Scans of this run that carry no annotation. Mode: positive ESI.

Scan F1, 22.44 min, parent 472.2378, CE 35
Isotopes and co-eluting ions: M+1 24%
         M/Z       height
    264.1447         0.21
    295.1028         0.08
    302.0845         0.05
    323.0425         0.10
    324.0451         0.04
    340.1971         0.09
    345.0828         0.05
    368.1042         1.00
    395.0643         0.08
    425.0760         0.15

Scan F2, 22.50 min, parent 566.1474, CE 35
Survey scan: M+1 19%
         M/Z       height
    379.1009         0.41
    460.7318         0.37
    479.8503         0.42
    482.1088         0.36
    483.0771         0.37
    516.9750         0.68
    519.2133         1.00
    519.5926         0.36
    552.8592         0.42
    562.9553         0.92

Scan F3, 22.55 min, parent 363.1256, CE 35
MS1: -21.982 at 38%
         M/Z       height
     91.9817         0.23
    114.0789         0.14
    176.9747         0.17
    209.0970         0.13
    231.0838         1.00
    273.0949         0.50
    275.0721         0.26
    292.7058         0.15
    296.8023         0.21
    328.1887         0.17

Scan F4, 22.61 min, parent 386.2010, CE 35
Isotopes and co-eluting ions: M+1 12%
         M/Z       height
    142.9164         0.27
    181.1961         0.28
    220.1270         0.48
    237.8667         0.29
    259.0812         1.00
    292.9655         0.30
    295.1027         0.83
    299.6944         0.27
    299.7686         0.29
    305.3109         0.27

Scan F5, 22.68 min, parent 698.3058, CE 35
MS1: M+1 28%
         M/Z       height
    425.2770         0.38
    460.7117         0.45
    483.7219         0.39
    516.9782         0.63
    517.7217         0.98
    519.2146         1.00
    560.3247         0.80
    610.5668         0.50
    675.7592         0.59
    677.0267         0.61

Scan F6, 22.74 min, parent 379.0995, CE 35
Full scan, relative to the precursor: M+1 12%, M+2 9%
         M/Z       height
     93.0677         0.49
    231.9665         0.80
    240.0037         0.34
    247.0480         0.82
    251.0695         1.00
    255.8084         0.34
    284.8338         0.35
    308.7094         0.37
    333.8520         0.37
    334.0001         0.73

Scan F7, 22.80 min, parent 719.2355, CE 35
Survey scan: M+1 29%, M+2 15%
         M/Z       height
    394.9004         0.70
    425.2741         0.67
    460.7153         0.53
    483.0773         0.50
    516.9771         0.80
    517.7198         0.40
    518.8455         0.38
    519.5890         0.50
    561.1938         1.00
    614.7437         0.66

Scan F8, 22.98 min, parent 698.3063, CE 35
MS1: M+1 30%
         M/Z       height
    394.9189         0.26
    425.2993         0.34
    460.7409         0.27
    516.9764         0.25
    519.2144         0.78
    560.7618         0.23
    562.9543         0.74
    610.5668         0.31
    614.3179         1.00
    677.0260         0.43

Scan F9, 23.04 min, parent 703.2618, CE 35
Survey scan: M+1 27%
         M/Z       height
    394.9286         0.50
    516.9775         0.69
    519.2139         1.00
    560.3234         0.95
    561.2043         0.84
    563.8390         0.53
    612.6535         0.67
    671.9711         0.51
    675.7645         0.54
    677.0247         0.91

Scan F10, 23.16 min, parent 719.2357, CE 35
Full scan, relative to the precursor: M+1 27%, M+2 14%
         M/Z       height
    394.9122         0.62
    481.1401         0.47
    517.7197         0.64
    518.4664         0.47
    561.1978         0.72
    563.8391         0.44
    612.6565         0.60
    614.7436         1.00
    675.7542         0.55
    677.0314         0.48

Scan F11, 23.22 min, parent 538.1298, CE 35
         M/Z       height
    231.0439         0.03
    306.0584         0.10
    317.0263         0.04
    334.0529         1.00
    409.0851         0.92

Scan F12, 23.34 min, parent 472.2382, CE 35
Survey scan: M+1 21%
         M/Z       height
    259.0815         0.19
    264.1445         1.00
    295.1022         0.50
    340.1973         0.48
    368.1049         0.74
    382.1004         0.10
    394.9101         0.19
    450.7864         0.10
    460.7179         0.14
    467.7500         0.10

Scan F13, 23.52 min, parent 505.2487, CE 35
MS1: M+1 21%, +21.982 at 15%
         M/Z       height
    162.1580         0.54
    345.3979         0.62
    394.9023         1.00
    480.1620         0.48
    480.3020         0.45
    481.7814         0.65
    482.1041         0.72
    483.0833         0.55
    483.7261         0.90
    494.3131         0.43

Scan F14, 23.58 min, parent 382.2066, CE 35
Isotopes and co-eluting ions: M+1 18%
         M/Z       height
    115.1023         0.78
    117.1459         0.66
    126.1319         1.00
    204.8373         0.68
    204.8614         0.63
    223.1919         0.61
    255.9097         0.76
    353.2585         0.71
    367.9711         0.64
    379.2306         0.58

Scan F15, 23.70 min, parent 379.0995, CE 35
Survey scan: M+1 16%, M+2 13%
         M/Z       height
    157.8600         1.00
    157.8937         0.59
    375.3832         0.64
    375.4512         0.67

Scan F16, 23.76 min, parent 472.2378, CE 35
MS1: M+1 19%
         M/Z       height
    148.1035         0.71
    173.9228         0.72
    287.8598         0.41
    288.2969         0.43
    288.6867         0.41
    381.1984         0.68
    394.9023         1.00
    459.4559         0.41
    460.7198         0.84
    463.4088         0.49

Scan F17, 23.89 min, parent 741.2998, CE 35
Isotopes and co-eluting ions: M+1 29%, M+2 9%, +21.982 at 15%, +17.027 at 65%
         M/Z       height
    394.8905         0.70
    460.7063         0.45
    481.1335         0.59
    518.8416         0.49
    519.2146         0.69
    560.3247         0.50
    561.1970         0.50
    562.0735         0.48
    612.6473         0.77
    614.7424         1.00

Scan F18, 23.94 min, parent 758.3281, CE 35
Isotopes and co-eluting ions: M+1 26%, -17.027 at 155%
         M/Z       height
    425.2703         0.46
    482.0973         0.43
    483.7228         0.37
    516.9816         0.80
    518.8374         0.53
    519.2135         0.84
    561.1986         0.81
    563.8344         0.47
    612.6515         0.54
    750.2059         1.00

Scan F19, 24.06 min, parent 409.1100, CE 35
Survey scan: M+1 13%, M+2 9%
         M/Z       height
    153.0855         0.11
    188.0700         0.10
    291.0227         0.13
    291.0392         0.40
    293.2256         0.10
    307.9397         0.10
    327.7340         0.20
    334.0532         1.00
    355.9477         0.12
    405.9774         0.11

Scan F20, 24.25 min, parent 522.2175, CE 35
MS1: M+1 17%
         M/Z       height
    182.0813         1.00
    191.0172         0.20
    394.8992         0.42
    460.7216         0.24
    480.8134         0.21
    481.7866         0.30
    516.3690         0.20
    516.9781         0.21
    517.7278         0.27
    519.2148         0.65

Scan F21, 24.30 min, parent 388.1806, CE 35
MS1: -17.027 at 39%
         M/Z       height
    162.1264         0.15
    190.8417         0.11
    209.1025         0.51
    219.2544         0.18
    261.8677         0.13
    290.1985         0.12
    325.1141         1.00
    327.7519         0.19
    371.3163         0.15
    373.8077         0.17

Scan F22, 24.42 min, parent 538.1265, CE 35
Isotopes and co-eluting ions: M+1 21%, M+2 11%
         M/Z       height
    306.0584         0.09
    317.0267         0.03
    334.0529         0.91
    409.0852         1.00

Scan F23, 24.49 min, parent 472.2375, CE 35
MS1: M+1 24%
         M/Z       height
    259.0814         0.25
    264.1444         1.00
    295.1030         0.48
    326.3810         0.08
    327.1948         0.07
    340.1974         0.54
    394.8623         0.07
    394.9019         0.14
    425.2621         0.11
    425.2859         0.12

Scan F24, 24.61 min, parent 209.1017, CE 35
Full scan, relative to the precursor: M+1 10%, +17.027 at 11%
         M/Z       height
     73.9731         0.07
    163.0601         0.12
    163.0870         0.09
    167.9744         0.12
    177.0548         0.62
    191.0135         0.36
    191.0717         0.12
    192.0656         0.17
    192.8638         0.08
    192.9930         1.00

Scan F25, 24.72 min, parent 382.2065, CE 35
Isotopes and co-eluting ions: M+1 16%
         M/Z       height
    151.8103         0.74
    182.9917         0.84
    183.0156         1.00
    183.0240         0.69
    241.1114         0.82
    272.7932         0.77
    327.2282         0.92

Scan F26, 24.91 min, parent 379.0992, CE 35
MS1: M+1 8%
         M/Z       height
    102.0191         0.46
    114.9520         0.37
    136.8226         0.63
    145.8970         0.55
    145.9077         0.48
    203.9632         0.43
    220.1274         0.96
    250.2567         1.00

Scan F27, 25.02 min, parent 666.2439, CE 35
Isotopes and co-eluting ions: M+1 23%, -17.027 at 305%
         M/Z       height
    394.9189         0.42
    425.2971         0.22
    517.7214         0.72
    519.2144         0.50
    560.3229         0.20
    560.7624         0.20
    561.2023         0.44
    612.6539         0.40
    614.3129         1.00
    614.7423         0.39

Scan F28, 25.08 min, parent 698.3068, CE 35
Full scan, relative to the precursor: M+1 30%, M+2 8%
         M/Z       height
    394.9013         0.42
    460.7275         0.28
    517.7202         0.64
    519.2118         0.73
    519.5826         0.29
    560.3232         0.46
    563.8423         0.33
    610.5713         0.34
    614.2914         1.00
    614.7452         0.69

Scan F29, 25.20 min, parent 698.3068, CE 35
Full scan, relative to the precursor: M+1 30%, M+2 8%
         M/Z       height
    394.9150         0.49
    481.1386         0.46
    516.9785         0.63
    517.7213         0.64
    562.9560         0.50
    563.8382         0.36
    614.3046         1.00
    614.7447         0.69
    675.7523         0.56
    677.0288         0.35

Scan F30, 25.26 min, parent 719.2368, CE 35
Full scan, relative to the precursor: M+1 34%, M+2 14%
         M/Z       height
    394.9079         0.28
    481.7791         0.34
    483.7251         0.30
    516.9797         0.62
    519.2152         0.57
    560.3275         0.48
    562.9515         0.56
    563.8383         0.46
    613.7172         0.24
    614.3015         1.00

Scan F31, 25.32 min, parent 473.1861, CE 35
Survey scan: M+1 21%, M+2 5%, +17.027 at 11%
         M/Z       height
    176.1137         0.28
    231.0502         0.31
    347.9084         0.28
    368.1034         0.41
    373.6844         0.27
    394.8419         0.32
    394.9156         1.00
    421.2094         0.28
    425.2921         0.51
    460.7331         0.83

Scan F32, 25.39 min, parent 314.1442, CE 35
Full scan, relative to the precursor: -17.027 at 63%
         M/Z       height
    135.0654         0.07
    297.1183         1.00

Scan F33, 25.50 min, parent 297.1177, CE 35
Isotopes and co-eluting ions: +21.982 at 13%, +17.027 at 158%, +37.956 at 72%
         M/Z       height
     95.9326         0.82
     98.9637         0.87
     99.9794         1.00
    141.8611         0.91
    146.8097         0.96
    190.2357         0.83
    204.8155         0.85
    225.1213         0.94
    233.7505         0.83
    268.8223         1.00

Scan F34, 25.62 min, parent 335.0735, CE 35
         M/Z       height
    115.1572         0.03
    134.1227         0.04
    173.0042         0.03
    173.0786         1.00
    173.1155         0.03
    184.8919         0.03
    289.0577         0.11

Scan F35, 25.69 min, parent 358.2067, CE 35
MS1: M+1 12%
         M/Z       height
    151.0966         1.00
    295.1026         0.07
    313.1494         0.28

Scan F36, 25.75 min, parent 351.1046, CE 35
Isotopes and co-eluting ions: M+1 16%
         M/Z       height
    102.0917         0.08
    188.1646         0.22
    209.0746         0.30
    219.0765         0.58
    243.2580         0.06
    253.0644         0.84
    267.9928         0.07
    305.0321         1.00
    307.0114         0.69
    307.0498         0.15

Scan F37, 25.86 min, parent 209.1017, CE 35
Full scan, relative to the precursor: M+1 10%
         M/Z       height
    146.0603         0.13
    163.0601         0.09
    163.0868         0.55
    167.9748         0.17
    177.0547         0.57
    191.0139         0.38
    191.0706         0.11
    191.0815         0.14
    192.0658         0.45
    192.9929         1.00

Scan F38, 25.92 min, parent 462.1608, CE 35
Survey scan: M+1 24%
         M/Z       height
    138.8168         0.25
    140.0589         0.28
    166.0865         0.90
    288.7461         0.24
    332.0916         1.00
    341.8990         0.27
    394.9077         0.94
    412.4774         0.25
    412.8174         0.24
    449.9438         0.24

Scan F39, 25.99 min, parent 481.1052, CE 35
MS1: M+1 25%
         M/Z       height
    352.0637         1.00

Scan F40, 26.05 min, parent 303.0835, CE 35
         M/Z       height
     85.9093         0.56
     89.9013         0.56
    119.9601         0.67
    163.8439         0.50
    163.8660         0.74
    163.9412         0.51
    208.0482         0.51
    218.7721         1.00
    249.2917         0.53
    272.9850         0.58

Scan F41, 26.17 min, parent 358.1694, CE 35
         M/Z       height
    112.9658         0.06
    176.0171         0.05
    225.9731         0.07
    259.0811         0.49
    278.3317         0.05
    295.0434         0.04
    295.1024         1.00
    296.8302         0.08
    341.1445         0.13
    344.2411         0.08

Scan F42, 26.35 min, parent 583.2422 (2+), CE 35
         M/Z       height
    368.5749         0.42
    479.8510         0.43
    517.7162         0.45
    519.2165         0.53
    560.3242         0.48
    561.1985         0.41
    562.9550         1.00
    612.6496         0.70
    750.2065         0.85
    962.2523         0.82

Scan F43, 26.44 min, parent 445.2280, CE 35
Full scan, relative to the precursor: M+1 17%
         M/Z       height
    144.9332         0.47
    172.9478         0.48
    176.0819         0.41
    192.1053         0.42
    209.2322         0.38
    210.8177         0.68
    281.1061         0.50
    394.8862         0.71
    394.9121         1.00
    432.0357         0.60

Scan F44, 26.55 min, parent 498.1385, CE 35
         M/Z       height
    275.9931         0.23
    336.0142         0.25
    336.0506         0.29
    360.0138         0.05
    378.0249         0.22
    378.0970         0.04
    420.0721         0.04
    438.0828         1.00

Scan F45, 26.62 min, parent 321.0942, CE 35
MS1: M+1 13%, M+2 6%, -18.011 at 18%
         M/Z       height
     82.9348         0.27
     86.0486         0.32
    103.0640         0.34
    124.1409         0.37
    160.9717         0.38
    163.8268         0.33
    231.0450         0.64
    251.9233         0.27
    261.0639         1.00
    294.8589         0.31

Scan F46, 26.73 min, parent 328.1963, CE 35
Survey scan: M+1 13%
         M/Z       height
     83.0471         0.76
    107.9940         0.88
    108.8984         0.90
    174.1018         0.79
    174.1155         1.00
    174.1341         0.72
    228.9043         0.93
    244.0060         0.84
    248.7614         0.88
    283.0983         0.71

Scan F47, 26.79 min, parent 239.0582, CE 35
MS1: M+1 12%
         M/Z       height
    151.0422         0.03
    221.0475         1.00

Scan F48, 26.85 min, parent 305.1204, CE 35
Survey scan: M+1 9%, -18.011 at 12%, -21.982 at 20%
         M/Z       height
     81.9793         0.11
     90.0720         0.08
    138.8332         0.09
    141.9379         0.10
    143.0679         1.00
    179.1019         0.08
    185.0420         0.27
    192.0793         0.09
    203.0339         1.00
    220.1329         0.15

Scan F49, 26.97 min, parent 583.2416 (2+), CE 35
         M/Z       height
    516.9776         0.79
    517.7188         0.79
    562.0770         0.69
    563.8392         0.69
    612.6467         0.94
    614.7452         1.00
    673.2273         0.72
    747.0901         0.80
    750.2125         0.78
    789.8107         0.70

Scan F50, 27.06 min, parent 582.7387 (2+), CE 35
         M/Z       height
    517.7200         0.66
    519.2164         0.49
    561.1970         0.53
    562.9555         0.57
    612.6506         0.61
    614.7452         0.67
    673.2216         0.43
    843.1018         1.00
   1120.6259         0.41
   1124.1234         0.46

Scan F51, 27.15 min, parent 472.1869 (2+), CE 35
         M/Z       height
    368.5813         0.36
    394.9054         0.49
    460.7275         0.31
    481.1344         0.48
    517.7206         1.00
    560.3292         0.42
    562.9562         0.70
    612.6528         0.50
    748.6463         0.50
    843.1085         0.59

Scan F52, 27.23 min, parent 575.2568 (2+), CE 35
         M/Z       height
    481.1385         0.64
    518.4662         0.48
    518.8413         0.41
    562.0724         0.87
    610.5708         0.49
    614.2724         1.00
    677.0237         0.53
    747.0917         0.69
   1122.3809         0.50
   1124.1266         0.80

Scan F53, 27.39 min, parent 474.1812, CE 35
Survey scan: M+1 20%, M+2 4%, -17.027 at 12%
         M/Z       height
    231.0500         0.11
    249.0605         0.10
    357.0819         0.06
    375.0922         0.19
    393.1026         0.63
    411.1128         1.00

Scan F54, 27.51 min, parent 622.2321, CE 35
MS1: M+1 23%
         M/Z       height
    394.9203         0.53
    425.2930         0.46
    460.7372         0.45
    481.1364         0.43
    516.9779         0.55
    517.7207         1.00
    560.3244         0.60
    562.9554         0.69
    610.5698         0.43
    614.3112         0.87

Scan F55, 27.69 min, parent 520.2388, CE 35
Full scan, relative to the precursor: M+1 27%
         M/Z       height
    166.0864         1.00
    298.1297         0.19
    360.8577         0.15
    394.9121         0.42
    406.4919         0.14
    425.2873         0.16
    462.7425         0.13
    481.1414         0.40
    516.7283         0.20
    517.7213         0.72

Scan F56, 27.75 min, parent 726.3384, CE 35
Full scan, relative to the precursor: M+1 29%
         M/Z       height
    481.1359         0.39
    516.9784         0.32
    517.7148         0.28
    518.0948         0.25
    519.2125         0.34
    561.2009         0.30
    562.0752         0.47
    610.5677         0.28
    612.6503         0.42
    614.2923         1.00

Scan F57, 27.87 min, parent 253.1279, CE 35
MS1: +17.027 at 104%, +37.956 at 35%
         M/Z       height
     85.9333         0.62
     85.9357         0.59
     85.9378         0.62
     93.0103         0.59
    104.0502         0.63
    116.8753         1.00
    148.1747         0.69
    178.1046         0.59
    178.1133         0.80
    185.2255         0.62

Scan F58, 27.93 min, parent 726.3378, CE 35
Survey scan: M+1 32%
         M/Z       height
    516.9744         0.72
    517.7211         1.00
    518.8392         0.51
    519.2151         0.93
    562.9534         0.62
    612.6458         0.56
    614.7410         0.72
    673.2291         0.60
    675.7513         0.73
    677.0256         0.82

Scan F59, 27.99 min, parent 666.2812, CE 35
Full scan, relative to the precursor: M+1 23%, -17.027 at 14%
         M/Z       height
    394.9020         0.37
    425.2816         0.41
    460.7221         0.46
    516.9778         0.56
    560.3291         0.33
    561.1999         0.40
    563.8391         0.40
    610.5713         0.35
    612.6502         0.65
    614.2897         1.00

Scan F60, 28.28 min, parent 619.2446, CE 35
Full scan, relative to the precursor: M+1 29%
         M/Z       height
    394.9016         0.51
    425.2821         0.46
    481.1416         0.71
    517.7241         0.80
    518.4655         0.48
    560.3261         0.49
    561.1998         0.55
    562.9526         1.00
    612.6509         0.62
    613.6927         0.34

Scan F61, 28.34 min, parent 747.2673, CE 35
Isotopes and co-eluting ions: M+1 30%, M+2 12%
         M/Z       height
    327.7444         0.60
    394.9090         1.00
    479.8528         0.47
    516.9744         0.92
    517.7224         0.68
    560.3210         0.63
    563.8361         0.72
    610.5718         0.61
    614.2961         0.59
    677.0204         0.87

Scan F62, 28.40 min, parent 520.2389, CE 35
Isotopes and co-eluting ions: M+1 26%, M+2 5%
         M/Z       height
    166.0864         1.00
    167.0897         0.09
    295.1025         0.04
    298.1291         0.22
    299.1322         0.03
    388.1965         0.06
    516.9811         0.03

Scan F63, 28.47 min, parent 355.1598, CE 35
         M/Z       height
    100.0479         0.05
    100.0532         0.05
    107.0453         0.06
    110.0420         0.06
    164.0706         0.11
    182.0813         1.00
    200.8541         0.06
    273.0680         0.09
    319.1293         0.18
    337.1393         0.98

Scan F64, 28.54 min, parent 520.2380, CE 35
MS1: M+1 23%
         M/Z       height
    166.0863         1.00
    394.9010         0.13
    414.7344         0.10
    480.1744         0.14
    480.4951         0.11
    481.1364         0.19
    510.4962         0.12
    516.6156         0.09
    516.9760         0.24
    517.7202         0.37

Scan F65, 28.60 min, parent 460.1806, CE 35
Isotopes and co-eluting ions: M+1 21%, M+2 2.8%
         M/Z       height
    152.1810         0.15
    166.0863         1.00
    199.1228         0.19
    199.1891         0.11
    230.2141         0.10
    344.7234         0.10
    394.9033         0.11
    394.9252         0.27
    407.9396         0.12
    449.3934         0.21

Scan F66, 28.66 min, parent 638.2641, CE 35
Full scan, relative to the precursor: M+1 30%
         M/Z       height
    394.9133         0.38
    460.7315         0.49
    481.1350         0.41
    516.9750         0.51
    517.7207         0.90
    519.2149         0.64
    560.3278         0.64
    562.9529         1.00
    610.5726         0.50
    612.6508         0.39

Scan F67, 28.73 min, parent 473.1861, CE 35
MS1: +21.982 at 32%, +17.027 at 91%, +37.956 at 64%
         M/Z       height
    166.0860         1.00
    308.1358         0.87
    311.1232         0.95
    325.0857         0.83
    326.1717         0.71
    336.3165         0.67
    422.2918         0.55
    425.2885         0.65
    429.1747         0.50
    460.7301         0.83

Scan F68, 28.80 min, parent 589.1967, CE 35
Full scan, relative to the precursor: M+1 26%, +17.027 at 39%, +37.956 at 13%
         M/Z       height
    394.9063         0.40
    425.2836         0.45
    460.7236         0.48
    479.8549         0.32
    517.7223         1.00
    518.8420         0.42
    519.2155         0.72
    521.4658         0.33
    560.3262         0.66
    562.0760         0.79

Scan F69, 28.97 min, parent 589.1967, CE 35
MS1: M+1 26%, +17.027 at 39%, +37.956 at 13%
         M/Z       height
    394.9032         0.41
    413.0880         0.48
    425.2798         0.58
    483.7228         0.51
    516.9752         1.00
    518.4678         0.65
    519.5907         0.50
    520.7155         0.44
    561.1973         0.92
    562.0751         0.82

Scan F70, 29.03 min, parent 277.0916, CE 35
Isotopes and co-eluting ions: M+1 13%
         M/Z       height
     80.0637         0.09
    137.0154         0.09
    137.0273         0.11
    152.9123         0.10
    214.2046         0.09
    231.0086         0.19
    231.0501         0.24
    235.1695         1.00
    258.0028         0.08
    262.7882         0.09

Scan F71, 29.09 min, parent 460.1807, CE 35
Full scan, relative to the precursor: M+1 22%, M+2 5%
         M/Z       height
    166.0864         1.00
    167.0898         0.12
    314.0761         0.04

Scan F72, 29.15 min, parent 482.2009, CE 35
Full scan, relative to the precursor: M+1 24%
         M/Z       height
    149.8829         0.37
    166.0867         1.00
    319.1392         0.76
    394.8916         0.38
    394.9201         0.67
    425.2771         0.46
    435.0737         0.46
    450.5058         0.52
    460.7162         0.60
    479.8580         0.54

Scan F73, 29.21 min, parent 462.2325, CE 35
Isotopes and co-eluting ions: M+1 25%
         M/Z       height
    166.0865         0.25
    213.0395         0.30
    297.1544         0.25
    314.0764         1.00
    315.0790         0.28
    315.1034         0.35
    330.2023         0.22
    363.1753         0.25
    394.9046         0.48
    444.0870         0.47

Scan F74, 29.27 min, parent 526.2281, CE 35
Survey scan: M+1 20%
         M/Z       height
    394.9077         0.64
    425.2893         0.65
    460.7249         0.64
    481.1367         0.58
    482.1024         0.38
    502.6086         1.00
    517.7209         0.82
    517.8496         0.35
    518.4684         0.48
    518.8405         0.46

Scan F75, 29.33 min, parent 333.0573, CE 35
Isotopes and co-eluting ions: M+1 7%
         M/Z       height
     96.9422         0.10
    125.0982         0.07
    171.0628         0.22
    175.0297         0.07
    198.0918         0.08
    213.0827         0.07
    229.2233         0.08
    247.0485         0.24
    261.0955         0.19
    289.0692         1.00

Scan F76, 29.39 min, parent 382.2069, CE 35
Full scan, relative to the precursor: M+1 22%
         M/Z       height
    102.0244         0.43
    109.0532         0.48
    167.8852         0.42
    228.8250         0.43
    229.8691         0.39
    255.1023         0.42
    355.0525         0.85
    362.7107         0.41
    364.2697         1.00
    372.9411         0.40

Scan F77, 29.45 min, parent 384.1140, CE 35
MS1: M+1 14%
         M/Z       height
    252.0727         1.00

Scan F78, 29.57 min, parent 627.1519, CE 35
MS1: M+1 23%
         M/Z       height
    394.9100         0.34
    471.2091         0.28
    516.9765         0.52
    517.7203         0.67
    518.4659         0.27
    518.8364         0.30
    561.1959         0.32
    562.9539         0.59
    610.5725         0.27
    614.3012         1.00

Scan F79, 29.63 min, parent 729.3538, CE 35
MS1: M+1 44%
         M/Z       height
    419.1005         0.72
    483.7268         0.50
    516.9747         0.81
    517.7203         0.95
    519.5923         0.45
    560.3226         0.51
    562.9541         0.96
    567.1765         1.00
    612.6525         0.54
    613.6973         0.58

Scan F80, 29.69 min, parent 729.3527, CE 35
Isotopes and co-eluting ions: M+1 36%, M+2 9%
         M/Z       height
    419.1017         0.45
    483.7244         0.25
    516.9767         0.34
    517.7188         0.47
    519.2136         0.20
    562.0742         0.48
    567.1754         1.00
    612.6458         0.30
    614.2694         0.20
    615.7920         0.20

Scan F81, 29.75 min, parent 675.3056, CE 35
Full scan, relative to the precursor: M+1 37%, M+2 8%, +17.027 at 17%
         M/Z       height
    394.9190         0.48
    460.7384         0.56
    482.2189         0.45
    483.7250         0.53
    518.8414         0.53
    560.3234         0.48
    561.1999         0.70
    610.5725         0.50
    612.6505         1.00
    614.3094         0.85

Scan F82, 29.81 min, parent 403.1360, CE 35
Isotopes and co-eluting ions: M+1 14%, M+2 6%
         M/Z       height
    215.8866         0.28
    215.9061         0.29
    268.2468         0.34
    311.9207         0.31
    311.9959         0.31
    316.8981         0.31
    342.0990         0.34
    354.0437         0.31
    355.0821         0.28
    394.9063         1.00

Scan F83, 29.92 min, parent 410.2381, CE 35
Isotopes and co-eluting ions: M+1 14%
         M/Z       height
    213.1237         0.52
    265.0065         0.11
    294.1797         0.16
    310.1766         1.00
    311.1493         0.47
    311.1827         0.18
    320.0198         0.11
    320.0564         0.21
    350.3016         0.10
    394.9031         0.12

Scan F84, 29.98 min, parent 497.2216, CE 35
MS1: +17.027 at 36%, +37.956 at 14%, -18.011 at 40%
         M/Z       height
    159.9753         0.30
    185.0195         0.29
    322.8170         0.35
    365.1834         0.56
    394.9017         1.00
    434.2515         0.36
    436.4213         0.30
    450.5054         0.67
    481.1403         0.93
    481.7813         0.48

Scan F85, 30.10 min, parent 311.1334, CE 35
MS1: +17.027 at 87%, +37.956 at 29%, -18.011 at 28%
         M/Z       height
     76.9781         0.61
    131.8670         0.80
    131.8719         0.78
    149.1613         0.63
    163.8649         0.90
    204.1564         0.71
    204.1671         0.78
    258.7611         1.00
    258.8076         0.94
    287.7143         0.57

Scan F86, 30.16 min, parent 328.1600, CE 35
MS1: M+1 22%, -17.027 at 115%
         M/Z       height
     98.8682         0.30
     98.8780         0.31
    131.1440         0.26
    163.8000         0.45
    163.8659         0.56
    178.0021         0.24
    179.8030         0.22
    179.8330         0.27
    279.9948         0.26
    311.1330         1.00

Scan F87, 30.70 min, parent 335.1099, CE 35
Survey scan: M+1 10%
         M/Z       height
     92.0918         0.06
    101.8608         0.06
    141.0974         0.10
    156.1951         0.12
    168.0874         0.06
    226.9775         0.07
    317.1133         1.00
    323.9992         0.06
    327.1105         0.07
    333.3742         0.05

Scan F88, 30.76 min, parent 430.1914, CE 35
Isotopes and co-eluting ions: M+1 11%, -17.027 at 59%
         M/Z       height
    145.0494         0.06
    303.0710         0.05
    321.0812         0.93
    339.0917         1.00

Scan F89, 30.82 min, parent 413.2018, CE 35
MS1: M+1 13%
         M/Z       height
    123.9476         0.07
    144.0183         0.06
    163.8736         0.10
    239.9986         0.06
    281.1597         1.00
    298.2869         0.05
    321.0858         0.09
    322.2267         0.06
    325.7376         0.06
    327.7430         0.08

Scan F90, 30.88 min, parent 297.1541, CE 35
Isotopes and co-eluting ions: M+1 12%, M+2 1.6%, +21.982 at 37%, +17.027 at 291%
         M/Z       height
     73.9571         1.00
     78.0667         0.61
    109.9215         0.60
    129.9377         0.71
    134.1093         0.56
    135.9214         0.73
    199.0587         0.78
    199.0885         0.72
    211.9078         0.60
    211.9173         0.60

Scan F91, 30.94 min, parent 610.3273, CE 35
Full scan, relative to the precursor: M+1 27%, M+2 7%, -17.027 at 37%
         M/Z       height
    338.3769         0.29
    394.9039         0.80
    460.7138         0.40
    502.5998         1.00
    516.9735         0.65
    518.8411         0.55
    519.2170         0.73
    560.3247         0.31
    561.1973         0.66
    563.8405         0.43

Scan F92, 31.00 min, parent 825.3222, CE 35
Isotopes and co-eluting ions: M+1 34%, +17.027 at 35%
         M/Z       height
    517.7198         0.58
    518.8415         0.25
    519.2175         0.26
    560.3271         0.39
    562.9547         0.57
    563.8387         0.28
    612.6494         0.56
    614.2885         1.00
    677.0276         0.39
    750.2037         0.48

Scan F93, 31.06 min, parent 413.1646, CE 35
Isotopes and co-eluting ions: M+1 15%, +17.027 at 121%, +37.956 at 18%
         M/Z       height
    200.1934         0.41
    254.9193         0.30
    268.1237         0.30
    281.1337         0.38
    281.1593         0.80
    320.9448         0.35
    321.0819         1.00
    327.7444         0.33
    394.9160         0.84
    394.9717         0.30

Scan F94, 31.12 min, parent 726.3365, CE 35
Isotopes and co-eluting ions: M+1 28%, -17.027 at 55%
         M/Z       height
    425.2895         0.54
    480.4946         0.39
    481.1374         0.66
    502.6145         0.73
    516.9767         0.57
    562.9568         0.99
    563.8350         0.45
    610.5639         0.66
    612.6462         1.00
    614.3299         0.61

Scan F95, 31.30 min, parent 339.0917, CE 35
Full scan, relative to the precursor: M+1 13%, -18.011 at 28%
         M/Z       height
    128.9962         0.28
    144.1802         0.30
    163.9187         0.20
    163.9292         0.37
    196.1896         0.25
    273.2265         0.30
    292.8930         0.20
    306.3773         0.24
    321.1009         0.35
    321.1443         1.00

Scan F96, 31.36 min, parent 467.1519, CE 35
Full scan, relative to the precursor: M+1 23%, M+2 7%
         M/Z       height
    144.9801         0.08
    308.0920         0.11
    319.1523         0.11
    327.7489         0.09
    363.1667         1.00
    364.1704         0.16
    368.6965         0.07
    381.1777         0.74
    387.8178         0.06
    450.2280         0.09

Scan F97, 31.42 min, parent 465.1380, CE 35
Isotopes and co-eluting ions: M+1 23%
         M/Z       height
    153.1171         0.96
    185.9221         0.66
    206.2478         0.68
    307.8182         0.69
    308.0917         0.72
    417.1996         0.65
    423.1789         0.79
    423.3184         0.65
    427.0453         0.89
    459.6765         1.00

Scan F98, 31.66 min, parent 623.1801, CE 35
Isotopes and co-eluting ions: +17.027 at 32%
         M/Z       height
    310.1477         0.43
    394.9014         0.61
    460.7176         0.50
    482.1060         0.49
    518.4730         0.49
    518.8368         0.45
    519.2141         1.00
    520.3409         0.42
    610.5668         0.46
    612.6476         0.57

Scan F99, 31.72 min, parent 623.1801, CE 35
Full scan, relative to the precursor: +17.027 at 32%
         M/Z       height
    300.0920         0.45
    425.2856         0.34
    462.1450         1.00
    516.9752         0.59
    517.7189         0.84
    518.8409         0.39
    519.2142         0.61
    562.9531         0.73
    610.5690         0.42
    612.6525         0.35

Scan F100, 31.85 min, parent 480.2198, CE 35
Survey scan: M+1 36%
         M/Z       height
    248.1396         0.04
    377.1822         0.23
    395.1929         1.00

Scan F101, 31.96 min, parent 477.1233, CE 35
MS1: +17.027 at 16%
         M/Z       height
    229.0709         0.27
    259.0584         0.18
    306.1547         1.00
    346.0887         0.60
    394.9095         0.23
    394.9296         0.21
    449.1533         0.17
    449.3881         0.29
    450.5033         0.32
    460.7390         0.52

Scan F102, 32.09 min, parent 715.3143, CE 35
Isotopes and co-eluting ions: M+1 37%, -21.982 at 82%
         M/Z       height
    425.2777         0.57
    481.1371         0.53
    516.9766         0.68
    517.7194         0.89
    519.2158         1.00
    560.3270         0.73
    561.1964         0.63
    562.9539         0.86
    612.6508         0.64
    675.7565         0.67

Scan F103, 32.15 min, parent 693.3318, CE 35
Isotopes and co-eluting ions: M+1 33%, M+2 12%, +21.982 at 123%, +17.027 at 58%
         M/Z       height
    394.9063         0.52
    460.7252         0.52
    516.9752         0.88
    519.2163         1.00
    561.1980         0.62
    610.5663         0.50
    612.6456         0.47
    613.6946         0.49
    675.7537         0.61
    677.0394         0.66

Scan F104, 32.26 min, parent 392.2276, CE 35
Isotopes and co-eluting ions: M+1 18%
         M/Z       height
    139.1117         0.24
    149.0233         0.14
    150.0261         0.12
    167.1068         1.00
    244.2770         0.08
    245.0955         0.98
    263.1067         0.20
    307.1392         0.10
    347.1316         0.77
    348.1350         0.92

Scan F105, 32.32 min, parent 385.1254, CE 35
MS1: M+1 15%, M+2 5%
         M/Z       height
    139.0690         0.19
    183.0246         0.20
    218.8303         0.18
    283.0401         0.35
    305.3243         0.21
    327.7455         0.34
    340.1599         0.41
    341.0835         0.36
    367.0601         1.00
    367.0983         0.26

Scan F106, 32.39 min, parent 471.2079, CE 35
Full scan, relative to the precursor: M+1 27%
         M/Z       height
    163.0604         0.05
    177.1487         0.05
    273.1323         0.05
    291.1449         0.10
    295.1756         0.42
    303.0713         0.06
    309.1548         0.06
    321.0820         1.00
    339.0925         0.77
    339.2018         0.70

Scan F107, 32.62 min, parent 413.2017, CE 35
         M/Z       height
    281.0993         1.00

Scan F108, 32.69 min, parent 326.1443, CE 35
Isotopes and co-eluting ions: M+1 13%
         M/Z       height
    231.0499         0.41
    249.0605         0.18
    273.0970         0.18
    291.1073         1.00

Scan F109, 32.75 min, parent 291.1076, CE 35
         M/Z       height
    163.8737         0.20
    168.0657         0.80
    169.0693         0.17
    189.0393         0.63
    204.0866         1.00
    212.0554         0.44
    228.0871         0.54
    231.0492         0.18
    246.0966         0.20
    272.0766         0.73

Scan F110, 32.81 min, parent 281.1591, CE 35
         M/Z       height
     77.1063         0.03
    162.0412         1.00
    185.9064         0.03
    213.7539         0.03

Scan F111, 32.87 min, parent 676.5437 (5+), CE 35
         M/Z       height
    627.1348         0.73
    653.5414         1.00
    653.7409         0.66
    653.9398         0.50
    755.6601         0.56
    755.9081         0.62
    789.7966         0.49
    843.1060         0.51
    962.2546         0.60
    964.8311         0.71

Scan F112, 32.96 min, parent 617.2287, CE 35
         M/Z       height
    460.7384         0.52
    481.1368         0.57
    517.7198         0.95
    518.8401         0.47
    560.3239         0.63
    561.1960         0.65
    562.9545         1.00
    563.8359         0.58
    612.6551         0.87
    614.3102         0.81

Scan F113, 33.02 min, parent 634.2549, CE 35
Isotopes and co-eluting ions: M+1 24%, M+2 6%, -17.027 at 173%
         M/Z       height
    394.9165         0.63
    460.7289         0.38
    481.7809         0.42
    517.7207         1.00
    518.0974         0.41
    560.3276         0.53
    561.2011         0.47
    561.6379         0.44
    562.9581         0.95
    563.8408         0.41

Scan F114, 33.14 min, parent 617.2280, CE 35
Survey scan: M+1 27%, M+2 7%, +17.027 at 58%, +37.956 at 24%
         M/Z       height
    394.9189         0.66
    480.4949         0.42
    481.1360         0.63
    516.9767         0.98
    517.7216         1.00
    559.4598         0.45
    560.3292         0.55
    561.6354         0.36
    610.5775         0.44
    614.3297         0.45

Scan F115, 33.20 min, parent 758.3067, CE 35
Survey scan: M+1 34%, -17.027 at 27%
         M/Z       height
    481.1362         0.40
    483.0717         0.33
    516.9752         0.44
    518.8414         0.37
    562.9518         0.72
    563.8344         0.55
    610.5706         0.34
    614.3043         1.00
    673.2351         0.52
    677.0222         0.51

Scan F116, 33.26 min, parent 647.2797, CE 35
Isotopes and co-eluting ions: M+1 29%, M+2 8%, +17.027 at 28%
         M/Z       height
    327.7378         0.46
    425.2764         0.54
    516.9774         0.79
    517.7217         0.95
    560.3238         0.66
    562.0725         0.95
    562.9549         1.00
    613.6930         0.53
    614.2824         0.48
    614.7436         0.96

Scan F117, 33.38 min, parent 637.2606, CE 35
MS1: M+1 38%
         M/Z       height
    188.0706         0.30
    205.0974         1.00
    394.9264         0.09
    483.7215         0.08
    516.9745         0.13
    517.7203         0.18
    518.0969         0.08
    518.4684         0.07
    518.8410         0.08
    614.2942         0.07

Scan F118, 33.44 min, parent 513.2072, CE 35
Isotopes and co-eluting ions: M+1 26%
         M/Z       height
    179.0386         0.38
    185.0827         0.28
    205.0975         1.00
    225.9127         0.33
    248.9260         0.33
    290.8808         0.30
    394.9124         0.86
    451.0728         0.34
    460.7258         0.78
    478.4191         0.32

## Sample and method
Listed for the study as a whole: Petroselinum crispum, blank sample
Mass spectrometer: LTQ-FT (Thermo Fisher Scientific)
Sample: tissue: shoot; cultivar: Paramount; treatment: cultivation shelf grown
Project: LC-MS analysis of parsley
